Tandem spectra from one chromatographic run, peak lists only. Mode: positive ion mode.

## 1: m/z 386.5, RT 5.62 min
[386.6: 188, 386.6: 132, 386.5: 86, 369.5: 88, 369.5: 130, 351.5: 198, 351.5: 177, 333.5: 156, 323.4: 95, 319.4: 60, 305.4: 108, 291.4: 96, 291.4: 106, 273.4: 92, 161.2: 126, 117.2: 999, 103.2: 84, 103.1: 386]

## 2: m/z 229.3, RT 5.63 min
[229.4: 157, 229.3: 437, 197.3: 158, 179.2: 131, 169.3: 999, 169.2: 565, 165.2: 181, 155.2: 275, 151.2: 274, 137.2: 446, 123.2: 250, 115.2: 257, 109.2: 371, 95.2: 176, 93.2: 137, 91.1: 137, 81.2: 202, 55.1: 260]

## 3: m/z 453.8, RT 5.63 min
[453.9: 6, 453.8: 999, 436.8: 92, 435.8: 464, 340.6: 40, 339.6: 28, 323.6: 32, 322.6: 224, 321.6: 13, 228.4: 57, 227.4: 23, 226.4: 54, 210.4: 12, 209.4: 149, 114.2: 93, 113.2: 13, 96.2: 25]

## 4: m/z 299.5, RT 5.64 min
[299.5: 90, 299.5: 999, 282.4: 69, 196.3: 409, 173.3: 212, 164.2: 209, 163.2: 78, 149.3: 70, 143.2: 184, 131.2: 64, 131.1: 77, 123.2: 135, 121.2: 75, 121.2: 81, 107.2: 132, 95.2: 149, 93.2: 117, 81.2: 191]

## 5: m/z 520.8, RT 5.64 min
[520.8: 164, 504.8: 233, 503.8: 560, 459.7: 31, 415.7: 25, 283.5: 37, 239.4: 24, 221.4: 52, 178.3: 25, 177.3: 289, 175.3: 30, 173.5: 48, 134.2: 68, 133.2: 859, 131.2: 32, 90.2: 41, 89.1: 999, 87.1: 78]

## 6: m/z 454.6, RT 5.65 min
[454.8: 999, 454.7: 16, 436.8: 508, 341.6: 38, 340.6: 17, 323.6: 191, 322.6: 68, 229.4: 25, 228.4: 16, 228.4: 32, 227.4: 28, 227.4: 17, 226.4: 31, 210.4: 80, 209.4: 84, 115.2: 24, 114.2: 88, 96.2: 25]

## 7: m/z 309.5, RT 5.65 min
[309.5: 173, 309.5: 495, 309.5: 398, 292.4: 129, 277.4: 123, 277.4: 257, 260.3: 203, 249.4: 440, 235.3: 156, 200.3: 183, 180.3: 949, 175.3: 215, 136.2: 325, 120.2: 999, 113.1: 37, 102.2: 396, 59.1: 138]

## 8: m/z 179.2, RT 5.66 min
[179.3: 97, 179.3: 11, 179.3: 22, 179.3: 11, 179.2: 999, 164.2: 161, 161.3: 14, 147.2: 11, 137.2: 12, 136.2: 117, 135.1: 16, 133.2: 14, 133.2: 14, 121.2: 11, 119.2: 26, 115.1: 17, 105.2: 21, 91.1: 18]

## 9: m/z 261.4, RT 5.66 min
[261.5: 76, 261.4: 999, 261.4: 188, 244.4: 77, 229.4: 813, 214.3: 62, 201.3: 78, 199.3: 60, 189.3: 99, 157.2: 66, 111.2: 125, 93.2: 60, 83.2: 204, 81.2: 69, 69.1: 64, 55.1: 98]

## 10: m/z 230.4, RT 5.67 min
[200.3: 999, 191.3: 85, 190.2: 252, 179.3: 103, 173.5: 82, 172.2: 103, 150.1: 83, 137.2: 199, 129.2: 354, 114.2: 109, 109.2: 147, 106.1: 84, 104.2: 395, 102.2: 255, 101.2: 102, 100.2: 92, 69.1: 112, 59.1: 496]

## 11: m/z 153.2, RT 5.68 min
[153.3: 94, 153.2: 365, 153.2: 156, 135.2: 191, 125.2: 58, 125.2: 89, 111.2: 476, 107.2: 218, 97.2: 76, 95.1: 999, 93.2: 500, 93.1: 81, 91.1: 112, 79.1: 195, 67.1: 138, 57.1: 57, 55.1: 78, 55.1: 103]

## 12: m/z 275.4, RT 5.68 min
[275.5: 459, 275.4: 999, 275.4: 112, 257.4: 97, 244.3: 99, 244.3: 45, 232.4: 140, 230.3: 514, 204.3: 258, 190.3: 113, 188.3: 222, 187.3: 153, 161.3: 150, 159.3: 178, 145.2: 101, 122.2: 271, 72.2: 102]

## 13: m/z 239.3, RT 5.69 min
[239.4: 260, 239.4: 88, 239.4: 69, 239.3: 66, 239.3: 67, 208.3: 999, 207.3: 80, 207.3: 964, 190.2: 181, 180.2: 189, 179.3: 87, 179.3: 85, 179.2: 136, 162.2: 340, 161.3: 73, 148.2: 63, 133.2: 72, 105.2: 80]

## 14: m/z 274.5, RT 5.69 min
[274.5: 124, 274.5: 93, 274.5: 999, 274.4: 89, 257.4: 34, 239.4: 44, 239.3: 38, 230.3: 78, 225.3: 43, 207.3: 39, 204.3: 37, 179.2: 48, 161.3: 39, 122.2: 46, 93.2: 34, 69.1: 36]

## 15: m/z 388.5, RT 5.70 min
[388.6: 256, 388.6: 403, 388.6: 137, 371.5: 153, 353.5: 269, 325.5: 121, 321.4: 151, 307.4: 139, 293.4: 135, 213.4: 120, 185.3: 395, 176.3: 999, 144.2: 239, 116.2: 145, 86.2: 436, 72.2: 223]

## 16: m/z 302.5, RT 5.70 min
[302.5: 999, 302.5: 161, 271.4: 38, 267.4: 41, 252.4: 24, 249.4: 31, 246.4: 24, 224.3: 44, 143.2: 51, 137.2: 112, 116.2: 28, 111.2: 50, 109.2: 27, 99.1: 34, 93.2: 60, 85.1: 56]

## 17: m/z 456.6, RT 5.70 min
[441.6: 297, 441.6: 496, 423.6: 806, 423.5: 999, 409.5: 341, 405.6: 418, 405.5: 443, 395.5: 336, 391.5: 335, 391.5: 378, 387.5: 246, 377.5: 247, 377.5: 302, 373.5: 157, 363.5: 390, 345.5: 276, 331.4: 164, 317.4: 267]

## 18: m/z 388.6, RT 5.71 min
[388.6: 388, 388.6: 882, 388.6: 364, 371.5: 292, 353.5: 218, 353.5: 489, 339.4: 236, 335.4: 268, 321.4: 250, 307.4: 216, 293.4: 252, 185.3: 358, 176.3: 999, 144.2: 240, 86.2: 654, 72.2: 253]

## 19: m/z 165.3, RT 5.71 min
[165.3: 357, 165.3: 405, 147.2: 410, 137.2: 96, 124.2: 27, 123.2: 999, 121.2: 93, 119.2: 399, 107.2: 176, 105.2: 139, 95.2: 560, 95.1: 95, 93.2: 108, 91.1: 159, 79.1: 83, 67.1: 133, 57.1: 76, 55.1: 30]

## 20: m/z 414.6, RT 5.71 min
[414.6: 293, 414.6: 351, 397.5: 739, 397.5: 388, 379.5: 999, 379.5: 345, 365.5: 373, 361.5: 479, 351.5: 333, 351.5: 328, 347.5: 398, 333.5: 390, 319.4: 532, 301.4: 345, 273.4: 326, 231.3: 285, 203.2: 358, 85.1: 238]

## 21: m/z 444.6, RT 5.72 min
[444.7: 306, 444.7: 222, 427.6: 476, 427.5: 258, 409.6: 237, 409.6: 999, 409.5: 463, 395.5: 270, 391.6: 244, 391.5: 619, 381.5: 237, 377.5: 441, 363.5: 353, 363.5: 257, 359.5: 259, 349.5: 326, 345.5: 254, 331.4: 362]

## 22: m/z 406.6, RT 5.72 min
[406.7: 94, 406.6: 999, 406.6: 214, 406.6: 73, 389.6: 58, 389.5: 44, 388.6: 34, 388.6: 28, 375.5: 78, 375.5: 53, 371.5: 40, 365.5: 34, 362.6: 30, 353.5: 35, 346.5: 28, 339.4: 29, 293.4: 26]

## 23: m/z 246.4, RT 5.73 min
[246.4: 297, 246.4: 252, 246.4: 174, 215.3: 111, 197.3: 643, 179.2: 227, 172.3: 344, 169.3: 999, 151.2: 505, 140.2: 97, 137.2: 75, 137.2: 195, 123.2: 146, 115.2: 34, 109.2: 76, 105.2: 91, 95.2: 94, 55.1: 52]

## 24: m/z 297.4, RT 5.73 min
[297.5: 200, 297.5: 999, 280.4: 333, 266.4: 190, 256.4: 167, 247.3: 179, 238.3: 189, 237.3: 164, 220.3: 233, 219.3: 266, 205.3: 166, 191.3: 217, 191.3: 168, 177.3: 202, 173.3: 174, 149.2: 185]

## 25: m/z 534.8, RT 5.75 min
[534.8: 176, 534.8: 270, 534.7: 315, 518.8: 224, 517.8: 468, 517.7: 233, 516.7: 115, 503.7: 117, 502.7: 156, 499.7: 117, 481.6: 112, 177.3: 139, 173.5: 201, 147.2: 130, 133.2: 563, 103.1: 999, 89.1: 640, 87.1: 276]

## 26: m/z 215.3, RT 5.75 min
[215.3: 505, 197.3: 170, 179.2: 198, 169.3: 981, 151.2: 999, 137.2: 439, 133.2: 115, 123.2: 391, 109.2: 221, 107.2: 162, 105.2: 156, 95.2: 123, 95.1: 89, 91.1: 68, 85.1: 32, 81.2: 98, 79.1: 207, 55.1: 217]

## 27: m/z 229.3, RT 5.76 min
[215.3: 35, 197.3: 229, 179.2: 217, 169.3: 999, 151.2: 864, 137.2: 323, 133.2: 111, 123.2: 266, 115.2: 61, 109.2: 159, 107.2: 127, 105.2: 154, 95.2: 63, 95.1: 60, 91.1: 34, 81.2: 64, 79.1: 149, 55.1: 133]

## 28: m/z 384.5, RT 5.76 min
[384.6: 824, 384.5: 732, 384.5: 320, 367.5: 997, 366.5: 347, 352.5: 349, 352.5: 344, 349.5: 999, 335.4: 362, 331.4: 485, 321.5: 422, 303.4: 371, 289.4: 442, 271.4: 320, 243.3: 323, 103.1: 666, 89.1: 398]

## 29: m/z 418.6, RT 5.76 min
[418.7: 378, 418.6: 999, 418.6: 357, 418.6: 144, 401.6: 140, 401.5: 166, 383.5: 515, 369.5: 158, 365.5: 280, 355.5: 152, 351.5: 300, 337.5: 167, 333.4: 165, 323.4: 254, 305.4: 223, 277.4: 153, 259.4: 126]

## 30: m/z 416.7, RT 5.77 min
[416.7: 258, 416.6: 220, 399.6: 257, 399.5: 100, 381.5: 174, 381.5: 148, 363.5: 117, 353.5: 88, 349.5: 93, 349.4: 88, 321.4: 89, 303.4: 115, 177.3: 92, 161.2: 87, 133.2: 261, 117.2: 999, 89.1: 266]

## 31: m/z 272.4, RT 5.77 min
[272.5: 755, 272.4: 999, 272.4: 110, 272.4: 364, 255.4: 238, 237.3: 280, 219.3: 160, 212.3: 76, 195.3: 111, 181.3: 117, 179.2: 133, 177.3: 101, 177.2: 44, 173.5: 74, 159.2: 95, 144.2: 371, 123.2: 95]

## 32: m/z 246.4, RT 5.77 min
[246.4: 103, 246.4: 81, 246.4: 62, 215.3: 187, 197.3: 599, 186.3: 204, 179.2: 178, 169.3: 999, 154.3: 58, 151.2: 472, 137.2: 168, 133.2: 48, 123.2: 139, 115.2: 28, 107.2: 55, 105.2: 63, 79.1: 64, 55.1: 49]

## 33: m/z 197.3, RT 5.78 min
[197.4: 281, 197.3: 121, 179.2: 220, 169.3: 495, 151.2: 999, 137.2: 709, 133.2: 216, 123.2: 497, 109.2: 384, 107.2: 252, 105.2: 220, 95.2: 168, 95.1: 156, 91.1: 108, 81.2: 242, 81.1: 47, 79.1: 399, 55.1: 496]

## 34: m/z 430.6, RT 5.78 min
[430.7: 97, 430.6: 550, 430.6: 219, 413.6: 723, 395.6: 307, 395.5: 999, 381.5: 335, 377.5: 241, 377.5: 450, 367.5: 385, 363.5: 420, 353.5: 217, 349.5: 370, 345.4: 210, 335.4: 469, 335.4: 107, 317.4: 333, 289.4: 246]

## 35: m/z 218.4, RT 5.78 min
[218.4: 120, 218.4: 44, 218.4: 23, 218.3: 25, 218.3: 18, 201.3: 113, 177.1: 16, 173.5: 16, 173.2: 24, 155.3: 999, 143.2: 40, 137.2: 14, 115.2: 84, 115.1: 13, 113.2: 169, 97.2: 395, 95.2: 136, 71.1: 28]

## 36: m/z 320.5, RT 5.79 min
[320.6: 30, 320.5: 999, 320.5: 500, 320.5: 103, 320.4: 32, 303.4: 27, 302.5: 33, 289.4: 253, 289.4: 39, 288.4: 43, 276.5: 44, 261.4: 37, 260.5: 35, 228.3: 27, 215.3: 27, 204.3: 27]

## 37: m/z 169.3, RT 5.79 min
[169.3: 96, 169.3: 108, 169.2: 83, 151.2: 442, 133.2: 177, 128.2: 83, 124.2: 176, 123.2: 419, 109.2: 551, 107.2: 207, 105.2: 294, 95.2: 230, 95.1: 454, 91.1: 88, 81.2: 307, 79.1: 737, 67.1: 126, 55.1: 999]

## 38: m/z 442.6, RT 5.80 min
[442.6: 362, 442.6: 529, 425.6: 271, 425.6: 881, 408.5: 301, 407.6: 497, 407.5: 999, 393.5: 421, 389.5: 323, 389.5: 387, 379.5: 390, 375.5: 371, 361.5: 381, 347.5: 361, 329.4: 287, 301.4: 261]

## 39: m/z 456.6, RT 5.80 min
[456.7: 193, 456.6: 553, 439.6: 578, 439.6: 225, 422.6: 272, 421.6: 278, 421.6: 999, 421.5: 354, 407.5: 392, 407.5: 174, 403.6: 219, 403.5: 438, 393.5: 259, 389.5: 500, 375.5: 387, 361.5: 406, 343.5: 337, 315.4: 280]

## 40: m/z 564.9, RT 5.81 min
[564.9: 219, 548.9: 225, 547.9: 541, 353.6: 26, 309.5: 27, 283.5: 26, 221.4: 57, 177.3: 240, 175.3: 39, 173.5: 39, 173.5: 27, 134.2: 67, 133.2: 827, 131.2: 55, 130.2: 27, 90.2: 40, 89.1: 999, 87.1: 98]

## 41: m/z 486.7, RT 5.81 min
[471.6: 424, 454.6: 502, 453.6: 682, 453.6: 999, 439.6: 441, 435.6: 651, 435.6: 539, 425.6: 412, 421.6: 365, 421.5: 641, 407.5: 459, 407.5: 186, 403.5: 381, 393.5: 460, 375.5: 369, 375.5: 418, 173.5: 374]

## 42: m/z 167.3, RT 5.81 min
[167.3: 267, 167.3: 65, 167.2: 21, 149.2: 33, 121.2: 20, 109.2: 779, 107.2: 41, 107.2: 41, 99.1: 63, 96.2: 32, 95.1: 999, 93.2: 22, 85.0: 19, 81.2: 30, 79.1: 36, 71.1: 42, 57.1: 29]

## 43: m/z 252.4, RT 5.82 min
[252.4: 999, 252.4: 285, 252.4: 217, 252.3: 92, 234.4: 62, 234.3: 65, 220.4: 83, 220.3: 175, 206.3: 63, 192.3: 314, 192.3: 75, 164.3: 67, 163.2: 433, 152.3: 83, 148.2: 65, 132.2: 116, 113.2: 70, 59.1: 120]

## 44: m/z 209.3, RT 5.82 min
[209.3: 284, 209.3: 674, 191.3: 266, 181.3: 458, 167.2: 866, 163.2: 636, 149.2: 542, 149.2: 689, 139.2: 304, 135.2: 999, 123.2: 336, 121.2: 873, 107.2: 461, 107.2: 782, 95.1: 262, 93.2: 501, 85.0: 166, 55.1: 222]

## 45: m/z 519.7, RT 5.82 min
[519.8: 421, 519.8: 999, 519.7: 487, 502.7: 231, 502.7: 559, 488.6: 311, 487.7: 188, 485.6: 455, 484.6: 196, 467.6: 398, 453.6: 230, 449.6: 208, 439.6: 201, 435.6: 333, 421.5: 178, 231.3: 196, 191.3: 191, 125.2: 179]

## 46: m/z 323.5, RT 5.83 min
[323.5: 84, 306.4: 78, 246.4: 61, 186.3: 55, 181.3: 50, 180.3: 773, 163.2: 42, 144.2: 84, 131.2: 36, 121.2: 52, 121.2: 76, 120.2: 999, 116.2: 24, 103.2: 16, 84.1: 241]

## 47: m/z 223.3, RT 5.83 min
[223.4: 98, 223.3: 175, 223.3: 38, 205.3: 48, 191.3: 88, 181.3: 57, 163.2: 268, 149.2: 999, 145.2: 47, 142.1: 39, 135.2: 285, 121.2: 223, 117.2: 55, 114.1: 59, 107.2: 69, 107.2: 97, 93.2: 44, 55.1: 51]

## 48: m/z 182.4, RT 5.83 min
[182.4: 999, 182.3: 43, 182.3: 21, 173.5: 15, 164.3: 17, 142.1: 12, 141.2: 13, 140.2: 16, 132.1: 15, 124.2: 22, 122.2: 20, 114.1: 70, 110.2: 35, 100.2: 167, 95.2: 43, 83.2: 193, 67.1: 15, 55.1: 141]

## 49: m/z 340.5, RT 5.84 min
[340.5: 103, 340.5: 999, 294.5: 70, 281.4: 88, 280.4: 749, 262.4: 103, 234.4: 72, 220.4: 84, 208.2: 58, 203.3: 71, 202.3: 111, 182.2: 71, 166.3: 104, 161.3: 104, 140.2: 104, 95.2: 130, 88.1: 213, 80.1: 164]

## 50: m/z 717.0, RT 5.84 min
[717.0: 376, 686.0: 398, 685.0: 525, 657.9: 198, 656.9: 422, 624.9: 180, 430.6: 174, 323.5: 449, 269.4: 412, 255.4: 301, 210.3: 229, 182.3: 688, 180.3: 389, 173.5: 440, 150.2: 220, 144.2: 999, 120.2: 225, 84.1: 190]

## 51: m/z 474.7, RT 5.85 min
[474.7: 478, 474.7: 934, 474.7: 350, 457.6: 494, 440.6: 321, 439.6: 999, 439.6: 445, 425.6: 381, 421.6: 737, 407.5: 524, 407.5: 321, 393.5: 369, 393.5: 303, 389.5: 465, 379.5: 355, 379.5: 333, 361.5: 519, 173.5: 363]

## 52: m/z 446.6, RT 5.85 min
[446.7: 573, 446.7: 826, 446.6: 421, 429.6: 288, 429.6: 382, 411.6: 586, 411.5: 999, 397.5: 361, 393.5: 449, 393.5: 473, 383.5: 402, 379.5: 328, 379.5: 517, 365.5: 426, 361.5: 300, 351.5: 592, 333.4: 415, 305.4: 275]

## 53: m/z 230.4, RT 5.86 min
[230.4: 18, 230.4: 246, 230.3: 17, 213.3: 199, 202.3: 51, 195.3: 999, 177.3: 244, 167.3: 25, 149.2: 234, 135.2: 19, 135.2: 70, 131.2: 20, 121.2: 18, 111.2: 25, 107.2: 63, 93.2: 28, 85.1: 64]

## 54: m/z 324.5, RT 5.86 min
[324.5: 999, 324.5: 162, 324.5: 165, 324.5: 151, 307.4: 156, 306.4: 88, 292.4: 140, 247.4: 89, 187.3: 86, 181.3: 779, 180.3: 520, 144.2: 86, 121.2: 836, 120.2: 970, 85.1: 80, 84.1: 301]

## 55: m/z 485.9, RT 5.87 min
[485.9: 999, 485.7: 33, 469.6: 30, 468.8: 29, 467.8: 41, 451.6: 68, 451.6: 44, 433.6: 45, 419.5: 29, 373.7: 31, 372.7: 159, 355.6: 60, 322.6: 36, 259.5: 88, 242.4: 102, 227.4: 69, 209.4: 40, 114.2: 97]

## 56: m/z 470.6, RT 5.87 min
[470.7: 821, 453.8: 371, 453.6: 592, 453.6: 709, 435.6: 999, 435.6: 929, 421.5: 596, 417.6: 817, 417.5: 412, 407.5: 330, 403.5: 450, 403.5: 371, 389.5: 340, 389.5: 452, 375.5: 403, 375.5: 471, 357.5: 344, 173.5: 333]

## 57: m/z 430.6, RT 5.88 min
[430.7: 320, 430.6: 123, 413.6: 285, 395.6: 135, 395.5: 464, 381.5: 187, 377.5: 118, 377.5: 206, 367.5: 177, 363.5: 175, 353.5: 113, 349.5: 180, 335.4: 207, 317.4: 158, 289.4: 115, 161.2: 131, 117.2: 999, 103.1: 450]

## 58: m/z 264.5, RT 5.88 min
[264.5: 32, 264.5: 999, 264.4: 122, 264.4: 117, 246.4: 19, 233.4: 46, 232.4: 36, 232.3: 32, 205.3: 18, 205.2: 21, 204.3: 29, 204.3: 25, 172.3: 310, 135.2: 10, 129.2: 29, 91.1: 657, 69.1: 44, 58.1: 103]

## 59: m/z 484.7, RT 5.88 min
[484.7: 787, 484.7: 390, 468.6: 288, 467.6: 580, 450.6: 461, 449.6: 580, 449.6: 999, 435.6: 413, 431.6: 451, 431.6: 441, 421.6: 410, 417.5: 474, 403.6: 291, 403.5: 398, 389.5: 421, 372.7: 266, 371.5: 418, 343.5: 290]

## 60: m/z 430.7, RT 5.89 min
[430.7: 759, 413.6: 318, 396.5: 179, 395.6: 320, 395.5: 547, 381.5: 281, 377.5: 241, 377.5: 249, 367.5: 222, 363.5: 233, 353.5: 157, 349.5: 238, 335.4: 266, 317.5: 157, 317.4: 283, 289.4: 192, 117.2: 999, 103.1: 420]

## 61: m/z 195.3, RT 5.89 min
[195.3: 999, 195.3: 356, 182.2: 375, 177.3: 316, 177.2: 169, 154.2: 482, 149.2: 619, 140.2: 786, 138.2: 230, 135.2: 500, 131.2: 171, 121.2: 182, 111.2: 964, 107.2: 269, 93.2: 201, 89.1: 402, 85.1: 288, 79.1: 170]

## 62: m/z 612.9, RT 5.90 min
[612.9: 26, 612.8: 16, 577.8: 11, 216.3: 89, 185.3: 105, 184.3: 999, 173.5: 46, 170.2: 57, 166.3: 36, 152.2: 11, 143.2: 14, 143.2: 13, 142.2: 240, 128.2: 20, 125.2: 124, 124.2: 136, 110.2: 45, 97.2: 12]

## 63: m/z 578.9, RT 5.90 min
[578.9: 365, 578.8: 302, 578.8: 181, 578.8: 106, 562.9: 276, 561.9: 532, 561.8: 113, 560.7: 130, 235.4: 106, 177.3: 226, 173.5: 147, 133.2: 703, 131.2: 156, 120.2: 111, 116.2: 113, 103.1: 999, 89.1: 722, 87.1: 197]

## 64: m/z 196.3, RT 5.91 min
[196.4: 20, 196.3: 66, 196.3: 18, 196.3: 273, 182.2: 338, 178.3: 32, 168.3: 12, 155.1: 15, 154.2: 27, 140.2: 999, 136.2: 20, 136.2: 16, 132.1: 40, 114.1: 66, 110.2: 20, 92.1: 62, 91.0: 21, 73.0: 23]

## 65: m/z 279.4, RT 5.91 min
[279.5: 212, 279.4: 199, 279.4: 582, 279.4: 669, 262.4: 118, 261.4: 72, 247.4: 71, 234.3: 62, 234.3: 81, 219.4: 61, 219.3: 55, 219.3: 208, 201.2: 72, 180.3: 872, 149.2: 79, 132.2: 113, 120.2: 999, 72.2: 833]

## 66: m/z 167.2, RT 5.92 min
[167.3: 655, 167.3: 184, 167.2: 338, 149.2: 198, 139.2: 999, 121.2: 108, 111.2: 303, 111.2: 146, 109.2: 264, 107.2: 422, 95.1: 241, 93.2: 252, 91.1: 104, 85.0: 48, 83.2: 149, 79.1: 177, 55.1: 126, 55.1: 432]

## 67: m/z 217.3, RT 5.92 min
[217.4: 72, 217.3: 155, 217.3: 103, 217.3: 112, 199.3: 112, 199.1: 143, 177.1: 98, 173.5: 86, 167.2: 546, 157.3: 60, 142.2: 62, 139.2: 999, 121.2: 168, 111.2: 252, 111.2: 76, 93.2: 296, 55.1: 66, 55.1: 85]

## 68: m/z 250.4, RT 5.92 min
[250.5: 158, 250.4: 973, 250.4: 576, 250.4: 360, 232.4: 86, 232.3: 158, 218.3: 219, 218.3: 151, 214.4: 123, 191.3: 100, 190.3: 152, 190.3: 187, 186.3: 80, 169.2: 999, 162.3: 81, 141.2: 274, 109.1: 347, 59.1: 765]

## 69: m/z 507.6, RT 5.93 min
[507.8: 40, 507.7: 189, 507.7: 194, 507.6: 999, 491.6: 39, 490.7: 64, 490.6: 33, 489.7: 58, 476.6: 39, 475.6: 71, 473.6: 37, 472.6: 33, 244.4: 105, 227.4: 89, 199.3: 169, 173.5: 71, 157.3: 44, 118.2: 33]

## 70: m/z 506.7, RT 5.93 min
[506.8: 554, 506.7: 871, 506.7: 441, 490.7: 194, 489.7: 487, 475.6: 464, 475.6: 173, 474.7: 173, 471.6: 181, 457.6: 262, 372.5: 253, 244.4: 821, 227.4: 700, 199.3: 999, 173.5: 400, 157.3: 177, 147.2: 300, 143.2: 239]

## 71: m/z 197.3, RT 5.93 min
[197.3: 812, 179.3: 999, 161.3: 334, 151.3: 106, 141.2: 93, 137.2: 175, 137.2: 148, 135.3: 431, 133.2: 587, 119.2: 142, 109.2: 110, 109.2: 106, 107.2: 522, 105.2: 193, 93.2: 213, 91.1: 170, 81.2: 119, 55.1: 49]

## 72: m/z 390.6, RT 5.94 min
[390.6: 135, 390.6: 999, 390.6: 298, 390.5: 74, 359.5: 50, 359.5: 48, 355.5: 95, 337.5: 87, 331.4: 57, 323.4: 64, 317.4: 64, 309.4: 53, 305.4: 55, 295.4: 62, 277.4: 57, 231.3: 49, 173.5: 52, 149.2: 138]

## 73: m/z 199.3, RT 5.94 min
[199.4: 89, 199.3: 63, 167.2: 526, 153.2: 54, 149.2: 53, 139.2: 999, 139.2: 78, 121.2: 173, 115.1: 59, 111.2: 172, 111.2: 107, 97.2: 69, 95.2: 87, 93.2: 188, 83.2: 77, 79.1: 80, 74.2: 180, 55.1: 90]

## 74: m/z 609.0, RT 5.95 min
[609.0: 274, 592.9: 164, 591.9: 551, 547.9: 23, 353.6: 27, 283.5: 22, 221.4: 54, 177.3: 260, 175.3: 33, 173.5: 37, 134.2: 48, 133.2: 784, 131.2: 44, 130.2: 22, 117.2: 22, 90.2: 30, 89.1: 999, 87.1: 109]

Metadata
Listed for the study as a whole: Synechococcus, environmental samples
MS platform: Orbitrap ID-X
Method: Orbitrap ID-X, positive mode, MS2
Extract: PPL solid-phase extraction
Data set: DOM Interlab-LCMS 2021 - lab13
Keywords: DOM, Interlab study
MassIVE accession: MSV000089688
